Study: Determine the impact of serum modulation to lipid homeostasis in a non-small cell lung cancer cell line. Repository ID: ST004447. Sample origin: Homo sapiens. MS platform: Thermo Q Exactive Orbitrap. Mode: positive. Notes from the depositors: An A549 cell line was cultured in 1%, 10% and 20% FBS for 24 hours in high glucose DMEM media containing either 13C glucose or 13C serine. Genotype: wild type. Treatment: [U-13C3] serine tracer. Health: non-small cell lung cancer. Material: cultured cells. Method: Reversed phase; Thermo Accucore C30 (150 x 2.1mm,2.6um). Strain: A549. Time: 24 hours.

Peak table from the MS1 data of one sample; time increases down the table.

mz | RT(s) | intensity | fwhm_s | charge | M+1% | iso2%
760.583 | 1046 | 2.4e5 | 24 | - | - | -
240.109 | 1046 | 2.2e5 | 82 | - | - | -
525.272 | 1046 | 2.1e5 | 8 | - | - | -
669.445 | 1046 | 1.8e5 | 4 | - | - | -
501.382 | 1046 | 1.7e5 | 46 | - | - | -
909.617 | 1046 | 1.6e5 | 16 | - | - | -
424.362 | 1046 | 1.0e5 | 16 | - | - | -
273.338 | 1047 | 1.9e5 | 8 | - | - | -
1070.794 | 1047 | 1.8e5 | 3 | - | - | -
596.166 | 1047 | 1.5e5 | 11 | - | - | -
630.330 | 1047 | 1.5e5 | 7 | - | - | -
372.318 | 1047 | 1.3e5 | 9 | - | - | -
615.449 | 1047 | 1.2e5 | 7 | - | - | -
607.456 | 1047 | 9.5e4 | 4 | - | - | -
727.037 | 1048 | 5.5e5 | 7 | 2 | 65 | -
796.504 | 1048 | 4.7e5 | 6 | 1 | 48 | -
1080.301 | 1048 | 2.1e5 | 5 | 2 | 143 | -
870.537 | 1048 | 2.0e5 | 10 | - | - | -
813.536 | 1048 | 1.9e5 | 7 | - | - | -
1094.315 | 1048 | 1.9e5 | 3 | - | - | -
788.474 | 1048 | 1.5e5 | 10 | - | - | -
818.277 | 1048 | 1.3e5 | 4 | - | - | -
468.389 | 1048 | 9.9e4 | 97 | - | - | -
568.533 | 1048 | 7.4e5 | 7 | 1 | 35 | -
717.527 | 1048 | 5.5e5 | 6 | 2 | 93 | -
880.581 | 1048 | 1.5e5 | 10 | - | - | -
484.346 | 1048 | 9.7e4 | 6 | - | - | -
813.494 | 1049 | 2.9e5 | 9 | - | - | -
762.528 | 1049 | 2.7e5 | 6 | 1 | 51 | -
1083.801 | 1049 | 2.1e5 | 5 | - | - | -
1081.812 | 1049 | 2.0e5 | 8 | 2 | 79 | -
716.512 | 1049 | 1.8e5 | 13 | - | - | -
715.509 | 1049 | 1.7e5 | 6 | - | - | -
787.542 | 1049 | 1.4e5 | 5 | - | - | -
777.230 | 1049 | 1.3e5 | 11 | - | - | -
1012.789 | 1049 | 1.2e5 | 3 | - | - | -
371.326 | 1049 | 1.2e5 | 7 | - | - | -
740.044 | 1049 | 3.2e5 | 5 | 2 | 115 | -
781.052 | 1049 | 3.1e5 | 5 | - | - | -
544.456 | 1049 | 3.0e5 | 7 | - | - | -
786.476 | 1049 | 2.4e5 | 9 | - | - | -
729.020 | 1049 | 2.3e5 | 6 | - | - | -
831.568 | 1049 | 2.1e5 | 5 | - | - | -
742.026 | 1050 | 4.4e5 | 6 | - | - | -
822.588 | 1050 | 3.3e5 | 22 | - | - | -
1092.808 | 1050 | 2.1e5 | 5 | 2 | 112 | -
1094.790 | 1050 | 1.8e5 | 5 | - | - | -
677.529 | 1050 | 1.7e5 | 9 | - | - | -
925.268 | 1050 | 1.4e5 | 6 | - | - | -
367.268 | 1050 | 1.3e5 | 32 | - | - | -
711.551 | 1050 | 1.2e5 | 3 | - | - | -
731.039 | 1050 | 6.6e5 | 7 | 1 | 27 | -
1107.296 | 1050 | 3.6e5 | 5 | - | - | -
1271.055 | 1050 | 2.4e5 | 4 | - | - | -
786.537 | 1050 | 2.3e5 | 8 | - | - | -
1097.812 | 1050 | 1.8e5 | 3 | - | - | -
814.491 | 1050 | 1.5e5 | 6 | - | - | -
429.087 | 1050 | 1.3e5 | 8 | - | - | -
594.160 | 1050 | 1.3e5 | 5 | - | - | -
429.371 | 1050 | 1.0e5 | 9 | - | - | -
794.060 | 1050 | 8.7e4 | 3 | - | - | -
1297.073 | 1051 | 7.3e5 | 5 | 1 | 89 | 31
970.650 | 1051 | 3.8e5 | 11 | - | - | -
661.526 | 1051 | 2.7e5 | 6 | - | - | -
794.259 | 1051 | 2.6e5 | 7 | - | - | -
1095.327 | 1051 | 2.5e5 | 5 | - | - | -
1096.304 | 1051 | 2.5e5 | 6 | 2 | 176 | -
1249.075 | 1051 | 2.4e5 | 3 | 1 | 71 | -
564.521 | 1051 | 1.4e5 | 4 | - | - | -
850.249 | 1051 | 1.3e5 | 6 | - | - | -
1275.092 | 1052 | 5.7e5 | 5 | 1 | 92 | 45
811.286 | 1052 | 5.1e5 | 9 | 1 | 32 | 43
542.540 | 1052 | 4.4e5 | 6 | - | - | -
729.057 | 1052 | 3.7e5 | 7 | 2 | 106 | -
271.311 | 1052 | 3.4e5 | 6 | - | - | -
507.525 | 1052 | 2.5e5 | 7 | - | - | -
594.484 | 1052 | 1.6e5 | 8 | - | - | -
703.213 | 1052 | 1.5e5 | 3 | - | - | -
695.460 | 1052 | 1.5e5 | 8 | - | - | -
531.407 | 1052 | 9.8e4 | 6 | - | - | -
1110.318 | 1052 | 4.8e5 | 7 | 1 | 55 | -
524.529 | 1052 | 3.2e5 | 6 | - | - | -
758.284 | 1052 | 3.1e5 | 9 | - | - | -
737.567 | 1052 | 2.0e5 | 5 | - | - | -
704.210 | 1052 | 1.7e5 | 4 | - | - | -
322.174 | 1052 | 1.6e5 | 9 | - | - | -
888.440 | 1052 | 1.5e5 | 16 | - | - | -
1084.304 | 1052 | 1.4e5 | 4 | - | - | -
751.526 | 1052 | 1.4e5 | 7 | - | - | -
755.036 | 1053 | 7.1e5 | 8 | 1 | 31 | -
812.492 | 1053 | 4.9e5 | 10 | - | - | -
760.625 | 1053 | 4.0e5 | 3 | - | - | -
745.045 | 1053 | 3.8e5 | 5 | - | - | -
1107.798 | 1053 | 3.5e5 | 6 | 2 | 70 | -
1095.829 | 1053 | 2.9e5 | 6 | - | - | -
1122.318 | 1053 | 2.6e5 | 2 | - | - | -
1105.816 | 1053 | 2.3e5 | 7 | 2 | 136 | -
732.800 | 1053 | 2.0e5 | 7 | - | - | -
1038.804 | 1053 | 1.8e5 | 9 | - | - | -
908.235 | 1053 | 1.7e5 | 8 | - | - | -
552.272 | 1053 | 1.6e5 | 13 | - | - | -
992.631 | 1053 | 1.5e5 | 4 | - | - | -
1120.306 | 1053 | 7.2e5 | 3 | 2 | 93 | -
839.511 | 1053 | 3.0e5 | 4 | 1 | 54 | -
1106.819 | 1053 | 2.5e5 | 6 | - | - | -
732.759 | 1053 | 2.2e5 | 6 | - | - | -
688.195 | 1053 | 1.2e5 | 4 | - | - | -
338.143 | 1053 | 1.0e5 | 5 | - | - | -
821.585 | 1054 | 6.1e5 | 26 | - | - | -
823.524 | 1054 | 4.4e5 | 13 | - | - | -
816.503 | 1054 | 1.9e5 | 11 | 1 | 77 | -
1195.818 | 1054 | 1.4e5 | 9 | - | - | -
732.294 | 1054 | 1.2e5 | 3 | - | - | -
333.299 | 1054 | 9.1e4 | 8 | - | - | -
1109.314 | 1054 | 6.1e5 | 5 | - | - | -
786.501 | 1054 | 4.1e5 | 8 | 1 | 65 | 40
623.502 | 1054 | 3.5e5 | 7 | 1 | 61 | -
536.502 | 1054 | 3.0e5 | 6 | 1 | 54 | -
904.588 | 1054 | 2.7e5 | 7 | - | - | -
971.653 | 1054 | 1.8e5 | 9 | - | - | -
484.347 | 1054 | 1.1e5 | 4 | - | - | -
752.557 | 1055 | 5.0e5 | 10 | - | - | -
245.245 | 1055 | 3.9e5 | 18 | - | - | -
751.570 | 1055 | 3.0e5 | 8 | - | - | -
518.492 | 1055 | 2.1e5 | 5 | - | - | -
737.636 | 1055 | 1.9e5 | 7 | - | - | -
1149.787 | 1055 | 1.8e5 | 6 | - | - | -
244.279 | 1055 | 1.8e5 | 17 | - | - | -
752.027 | 1055 | 1.4e5 | 3 | - | - | -
884.614 | 1056 | 6.5e5 | 11 | - | - | -
522.596 | 1056 | 5.3e5 | 10 | 1 | 39 | -
768.041 | 1056 | 5.0e5 | 16 | - | - | -
1133.312 | 1056 | 4.4e5 | 7 | 2 | 113 | -
705.524 | 1056 | 2.0e5 | 11 | - | - | -
338.181 | 1056 | 1.9e5 | 281 | - | - | -
666.637 | 1056 | 1.5e5 | 3 | - | - | -
512.414 | 1056 | 1.1e5 | 5 | - | - | -
497.258 | 1056 | 8.7e4 | 5 | - | - | -
664.489 | 1056 | 3.7e5 | 6 | - | - | -
649.517 | 1056 | 3.0e5 | 7 | - | - | -
1136.333 | 1056 | 2.6e5 | 14 | - | - | -
710.509 | 1056 | 2.1e5 | 5 | - | - | -
245.249 | 1056 | 1.3e5 | 13 | - | - | -
821.526 | 1057 | 4.5e5 | 8 | - | - | -
1145.313 | 1057 | 3.1e5 | 7 | 2 | 118 | -
798.527 | 1057 | 2.1e5 | 3 | - | - | -
872.536 | 1057 | 2.1e5 | 5 | - | - | -
839.628 | 1057 | 1.9e5 | 5 | - | - | -
204.251 | 1057 | 1.1e5 | 5 | - | - | -
1134.320 | 1057 | 6.3e5 | 6 | 2 | 76 | -
1146.320 | 1057 | 4.8e5 | 9 | 2 | 101 | -
885.617 | 1057 | 3.9e5 | 23 | 1 | 49 | -
684.567 | 1057 | 3.3e5 | 3 | - | - | -
780.044 | 1057 | 2.8e5 | 10 | - | - | -
1184.334 | 1057 | 2.1e5 | 5 | - | - | -
851.249 | 1057 | 1.8e5 | 5 | - | - | -
372.099 | 1057 | 1.8e5 | 68 | - | - | -
934.630 | 1057 | 1.8e5 | 5 | 1 | 63 | -
683.563 | 1057 | 1.4e5 | 7 | - | - | -
319.283 | 1057 | 1.1e5 | 4 | - | - | -
522.203 | 1057 | 1.1e5 | 7 | - | - | -
782.062 | 1058 | 6.9e5 | 10 | - | - | -
1135.831 | 1058 | 3.7e5 | 6 | - | - | -
1158.321 | 1058 | 3.5e5 | 9 | 2 | 132 | -
812.517 | 1058 | 3.2e5 | 7 | 1 | 69 | -
753.561 | 1058 | 3.0e5 | 9 | - | - | -
1171.329 | 1058 | 2.9e5 | 9 | 2 | 103 | -
807.068 | 1058 | 2.5e5 | 3 | - | - | -
204.921 | 1058 | 2.1e5 | 9 | - | - | -
749.294 | 1058 | 2.1e5 | 5 | - | - | -
520.507 | 1058 | 1.7e5 | 7 | - | - | -
665.494 | 1058 | 1.7e5 | 6 | - | - | -
905.592 | 1058 | 1.5e5 | 6 | - | - | -
928.588 | 1058 | 3.3e5 | 6 | 1 | 62 | -
1173.843 | 1058 | 2.7e5 | 5 | - | - | -
666.496 | 1058 | 2.7e5 | 6 | - | - | -
924.267 | 1058 | 1.8e5 | 10 | - | - | -
596.220 | 1058 | 8.9e4 | 5 | - | - | -
682.560 | 1059 | 4.0e5 | 5 | - | - | -
794.057 | 1059 | 2.8e5 | 7 | - | - | -
350.325 | 1059 | 1.8e5 | 28 | - | - | -
367.268 | 1059 | 1.4e5 | 22 | - | - | -
204.923 | 1059 | 1.0e5 | 5 | - | - | -
796.261 | 1060 | 7.3e5 | 6 | 1 | 24 | -
779.540 | 1060 | 4.2e5 | 9 | - | - | -
650.521 | 1060 | 1.3e5 | 6 | - | - | -
1148.836 | 1060 | 3.0e5 | 6 | - | - | -
798.590 | 1060 | 2.9e5 | 9 | - | - | -
788.554 | 1060 | 2.8e5 | 10 | - | - | -
1185.849 | 1060 | 2.5e5 | 9 | - | - | -
732.276 | 1060 | 1.1e5 | 4 | - | - | -
770.059 | 1061 | 4.8e5 | 6 | - | - | -
793.049 | 1061 | 4.2e5 | 7 | - | - | -
587.272 | 1061 | 2.0e5 | 16 | - | - | -
1161.844 | 1061 | 1.6e5 | 7 | - | - | -
364.259 | 1061 | 1.3e5 | 4 | - | - | -
819.573 | 1061 | 1.2e5 | 4 | - | - | -
855.575 | 1061 | 2.1e5 | 5 | - | - | -
356.068 | 1061 | 1.8e5 | 30 | - | - | -
519.138 | 1061 | 1.2e5 | 3 | - | - | -
788.573 | 1061 | 1.1e5 | 6 | - | - | -
590.227 | 1061 | 1.1e5 | 3 | - | - | -
538.284 | 1061 | 8.8e4 | 5 | - | - | -
996.665 | 1062 | 2.3e5 | 19 | - | - | -
743.576 | 1062 | 2.1e5 | 11 | - | - | -
482.265 | 1062 | 1.8e5 | 5 | - | - | -
556.172 | 1062 | 1.7e5 | 8 | - | - | -
359.257 | 1062 | 1.3e5 | 6 | - | - | -
783.065 | 1062 | 1.3e5 | 6 | - | - | -
496.274 | 1062 | 1.2e5 | 13 | - | - | -
581.491 | 1062 | 6.7e5 | 7 | 1 | 42 | -
702.542 | 1062 | 6.2e5 | 21 | - | - | -
846.539 | 1062 | 5.3e5 | 9 | 1 | 81 | -
795.066 | 1062 | 4.7e5 | 7 | - | - | -
772.513 | 1062 | 2.9e5 | 6 | - | - | -
753.523 | 1062 | 2.5e5 | 6 | - | - | -
607.506 | 1062 | 1.6e5 | 5 | - | - | -
544.456 | 1062 | 1.5e5 | 6 | - | - | -
380.240 | 1062 | 1.3e5 | 10 | - | - | -
322.174 | 1062 | 1.3e5 | 8 | - | - | -
342.107 | 1062 | 1.2e5 | 11 | - | - | -
794.594 | 1063 | 6.3e5 | 10 | - | - | -
705.560 | 1063 | 2.2e5 | 4 | - | - | -
971.654 | 1063 | 1.2e5 | 7 | - | - | -
372.318 | 1063 | 1.2e5 | 15 | - | - | -
719.597 | 1063 | 1.1e5 | 6 | - | - | -
1161.343 | 1064 | 3.4e5 | 11 | - | - | -
848.628 | 1064 | 2.6e5 | 33 | - | - | -
781.050 | 1064 | 2.5e5 | 13 | - | - | -
790.586 | 1064 | 2.2e5 | 11 | - | - | -
615.449 | 1064 | 1.1e5 | 12 | - | - | -
880.589 | 1064 | 6.0e5 | 9 | - | - | -
712.487 | 1064 | 4.6e5 | 5 | - | - | -
838.612 | 1064 | 1.7e5 | 3 | - | - | -
636.496 | 1064 | 1.5e5 | 6 | - | - | -
578.437 | 1064 | 9.1e4 | 4 | - | - | -
674.504 | 1065 | 5.2e5 | 83 | - | - | -
848.536 | 1065 | 3.2e5 | 15 | 1 | 75 | -
778.537 | 1065 | 2.4e5 | 6 | - | - | -
814.569 | 1065 | 2.3e5 | 7 | - | - | -
806.060 | 1065 | 2.1e5 | 7 | - | - | -
778.571 | 1065 | 4.5e5 | 18 | - | - | -
892.297 | 1065 | 4.4e5 | 5 | - | - | -
222.427 | 1065 | 2.4e5 | 19 | - | - | -
512.415 | 1065 | 2.2e5 | 3 | - | - | -
795.067 | 1065 | 1.9e5 | 10 | - | - | -
630.329 | 1065 | 1.9e5 | 8 | - | - | -
795.594 | 1065 | 1.6e5 | 15 | - | - | -
221.634 | 1065 | 1.2e5 | 17 | - | - | -
740.557 | 1066 | 6.3e5 | 5 | - | - | -
770.061 | 1066 | 4.3e5 | 14 | 1 | 24 | -
755.576 | 1066 | 3.6e5 | 14 | - | - | -
739.509 | 1066 | 3.5e5 | 7 | - | - | -
881.593 | 1066 | 3.1e5 | 8 | - | - | -
1159.827 | 1066 | 2.8e5 | 3 | - | - | -
838.509 | 1066 | 1.8e5 | 12 | - | - | -
443.340 | 1066 | 1.2e5 | 6 | - | - | -
736.583 | 1066 | 3.9e5 | 10 | 1 | 58 | -
840.553 | 1066 | 1.6e5 | 6 | - | - | -
818.563 | 1066 | 1.6e5 | 6 | - | - | -
893.297 | 1067 | 4.0e5 | 5 | 1 | 65 | 69
662.510 | 1067 | 1.8e5 | 6 | - | - | -
744.071 | 1067 | 1.8e5 | 3 | - | - | -
777.233 | 1067 | 1.7e5 | 21 | - | - | -
489.054 | 1067 | 1.5e5 | 11 | - | - | -
399.250 | 1067 | 1.1e5 | 5 | - | - | -
738.502 | 1067 | 6.9e5 | 16 | - | - | -
714.541 | 1067 | 6.4e5 | 11 | 1 | 56 | -
850.249 | 1067 | 2.0e5 | 40 | - | - | -
696.475 | 1067 | 1.9e5 | 7 | - | - | -
765.512 | 1067 | 1.9e5 | 6 | - | - | -
731.067 | 1067 | 1.7e5 | 6 | - | - | -
415.036 | 1067 | 1.7e5 | 15 | - | - | -
743.069 | 1067 | 1.4e5 | 5 | - | - | -
651.567 | 1067 | 1.1e5 | 6 | - | - | -
415.126 | 1068 | 4.5e5 | 11 | - | - | -
741.561 | 1068 | 3.2e5 | 18 | - | - | -
779.577 | 1068 | 2.4e5 | 14 | - | - | -
906.669 | 1068 | 1.2e5 | 14 | - | - | -
782.061 | 1068 | 1.2e5 | 4 | - | - | -
285.009 | 1068 | 1.2e5 | 10 | - | - | -
664.526 | 1068 | 1.0e5 | 3 | - | - | -
598.628 | 1069 | 1.2e5 | 6 | - | - | -
663.513 | 1069 | 9.6e4 | 4 | - | - | -
647.420 | 1069 | 8.7e4 | 4 | - | - | -
764.507 | 1069 | 4.9e5 | 6 | - | - | -
638.214 | 1069 | 1.8e5 | 10 | - | - | -
388.393 | 1069 | 1.4e5 | 12 | - | - | -
909.545 | 1070 | 7.1e5 | 7 | 1 | 53 | -
754.572 | 1070 | 5.5e5 | 18 | - | - | -
839.550 | 1070 | 2.9e5 | 11 | - | - | -
783.071 | 1070 | 2.5e5 | 7 | - | - | -
731.543 | 1070 | 2.2e5 | 6 | - | - | -
999.288 | 1070 | 1.3e5 | 17 | - | - | -
444.419 | 1070 | 6.5e5 | 6 | 1 | 35 | -
729.591 | 1070 | 2.6e5 | 7 | - | - | -
930.605 | 1070 | 1.7e5 | 9 | - | - | -
745.536 | 1070 | 1.3e5 | 6 | - | - | -
268.977 | 1070 | 1.3e5 | 9 | - | - | -
596.221 | 1070 | 1.2e5 | 15 | - | - | -
679.448 | 1070 | 1.1e5 | 3 | - | - | -
616.173 | 1070 | 1.0e5 | 5 | - | - | -
577.125 | 1071 | 5.7e5 | 13 | 1 | 53 | 29
805.323 | 1071 | 3.6e5 | 6 | - | - | -
675.506 | 1071 | 2.7e5 | 34 | - | - | -
788.293 | 1071 | 2.6e5 | 5 | - | - | -
509.503 | 1071 | 2.5e5 | 14 | - | - | -
409.382 | 1071 | 2.4e5 | 6 | - | - | -
427.393 | 1071 | 2.1e5 | 5 | - | - | -
313.273 | 1071 | 1.2e5 | 5 | - | - | -
703.546 | 1071 | 1.2e5 | 9 | - | - | -
810.277 | 1071 | 1.1e5 | 3 | - | - | -
781.590 | 1072 | 4.1e5 | 14 | - | - | -
357.066 | 1072 | 1.6e5 | 15 | - | - | -
203.580 | 1072 | 9.5e4 | 5 | - | - | -
394.196 | 1072 | 9.5e4 | 6 | - | - | -
822.540 | 1073 | 4.4e5 | 19 | 1 | 60 | -
532.492 | 1073 | 2.0e5 | 6 | - | - | -
497.455 | 1073 | 1.6e5 | 6 | - | - | -
639.609 | 1073 | 1.5e5 | 6 | - | - | -
371.326 | 1073 | 1.4e5 | 19 | - | - | -
925.269 | 1073 | 1.2e5 | 9 | - | - | -
497.258 | 1073 | 1.1e5 | 5 | - | - | -
688.519 | 1073 | 9.5e4 | 7 | - | - | -
931.609 | 1073 | 9.2e4 | 4 | - | - | -
911.634 | 1073 | 5.0e5 | 10 | 1 | 45 | -
762.599 | 1073 | 2.6e5 | 8 | - | - | -
338.180 | 1073 | 2.0e5 | 41 | - | - | -
838.610 | 1073 | 2.0e5 | 6 | - | - | -
629.197 | 1073 | 1.8e5 | 3 | - | - | -
550.217 | 1073 | 1.7e5 | 8 | - | - | -
804.490 | 1073 | 1.7e5 | 17 | - | - | -
972.250 | 1073 | 1.1e5 | 4 | - | - | -
620.564 | 1074 | 6.0e5 | 7 | 1 | 57 | -
810.499 | 1074 | 3.4e5 | 8 | 1 | 58 | -
813.558 | 1074 | 2.0e5 | 6 | - | - | -
764.535 | 1074 | 1.1e5 | 8 | - | - | -
358.367 | 1074 | 1.0e5 | 9 | - | - | -
341.108 | 1074 | 6.3e5 | 40 | - | - | -
638.606 | 1074 | 3.5e5 | 8 | - | - | -
726.561 | 1074 | 8.7e4 | 5 | - | - | -
763.601 | 1075 | 1.4e5 | 8 | - | - | -
590.228 | 1075 | 1.2e5 | 6 | - | - | -
846.598 | 1075 | 6.6e5 | 11 | 1 | 58 | 23
299.061 | 1075 | 3.7e5 | 38 | - | - | -
812.557 | 1075 | 3.3e5 | 7 | - | - | -
417.729 | 1075 | 1.6e5 | 11 | - | - | -
799.591 | 1075 | 1.6e5 | 7 | - | - | -
603.534 | 1076 | 2.7e5 | 8 | 1 | 43 | -
524.503 | 1076 | 2.1e5 | 5 | - | - | -
924.268 | 1076 | 1.5e5 | 19 | - | - | -
666.530 | 1076 | 1.5e5 | 8 | - | - | -
760.485 | 1076 | 1.4e5 | 5 | - | - | -
443.340 | 1076 | 1.2e5 | 8 | - | - | -
269.153 | 1076 | 1.1e5 | 10 | - | - | -
602.446 | 1076 | 1.1e5 | 3 | - | - | -
838.569 | 1077 | 1.7e5 | 6 | - | - | -
872.555 | 1077 | 1.7e5 | 9 | - | - | -
698.358 | 1077 | 1.5e5 | 11 | - | - | -
666.638 | 1077 | 9.9e4 | 7 | - | - | -
739.571 | 1077 | 2.7e5 | 7 | - | - | -
506.492 | 1077 | 1.8e5 | 6 | - | - | -
762.527 | 1078 | 4.2e5 | 13 | - | - | -
763.528 | 1078 | 3.7e5 | 12 | - | - | -
397.146 | 1078 | 3.0e5 | 7 | - | - | -
555.175 | 1078 | 2.4e5 | 33 | - | - | -
704.594 | 1078 | 2.3e5 | 4 | - | - | -
819.567 | 1078 | 1.7e5 | 10 | - | - | -
789.544 | 1078 | 1.7e5 | 7 | - | - | -
881.594 | 1078 | 1.7e5 | 5 | - | - | -
842.567 | 1078 | 1.6e5 | 11 | - | - | -
844.577 | 1078 | 1.2e5 | 5 | - | - | -
285.100 | 1078 | 8.9e4 | 4 | - | - | -
601.519 | 1078 | 5.9e5 | 7 | 1 | 39 | -
812.540 | 1078 | 3.7e5 | 6 | - | - | -
813.546 | 1078 | 3.3e5 | 8 | 1 | 56 | -
702.588 | 1078 | 2.1e5 | 4 | - | - | -
360.323 | 1078 | 2.0e5 | 14 | - | - | -
322.077 | 1078 | 1.9e5 | 34 | - | - | -
874.553 | 1078 | 1.5e5 | 7 | - | - | -
888.441 | 1078 | 1.5e5 | 14 | - | - | -
705.524 | 1078 | 1.4e5 | 5 | - | - | -
556.441 | 1078 | 1.4e5 | 22 | - | - | -
788.542 | 1078 | 1.3e5 | 5 | - | - | -
635.464 | 1078 | 9.8e4 | 3 | - | - | -
642.323 | 1079 | 3.4e5 | 40 | - | - | -
271.168 | 1079 | 2.3e5 | 31 | - | - | -
248.058 | 1079 | 1.7e5 | 15 | - | - | -
512.415 | 1079 | 1.5e5 | 6 | - | - | -
341.099 | 1079 | 1.5e5 | 8 | - | - | -
742.312 | 1079 | 1.3e5 | 5 | - | - | -
827.512 | 1079 | 1.1e5 | 3 | - | - | -
686.510 | 1079 | 1.1e5 | 3 | - | - | -
616.463 | 1079 | 6.5e5 | 1133 | - | - | -
554.175 | 1079 | 6.0e5 | 37 | - | - | -
630.509 | 1079 | 5.5e5 | 6 | 1 | 36 | -
882.597 | 1079 | 4.2e5 | 9 | 1 | 54 | -
863.624 | 1079 | 4.2e5 | 9 | - | - | -
480.156 | 1079 | 2.9e5 | 37 | - | - | -
266.159 | 1079 | 2.7e5 | 13 | - | - | -
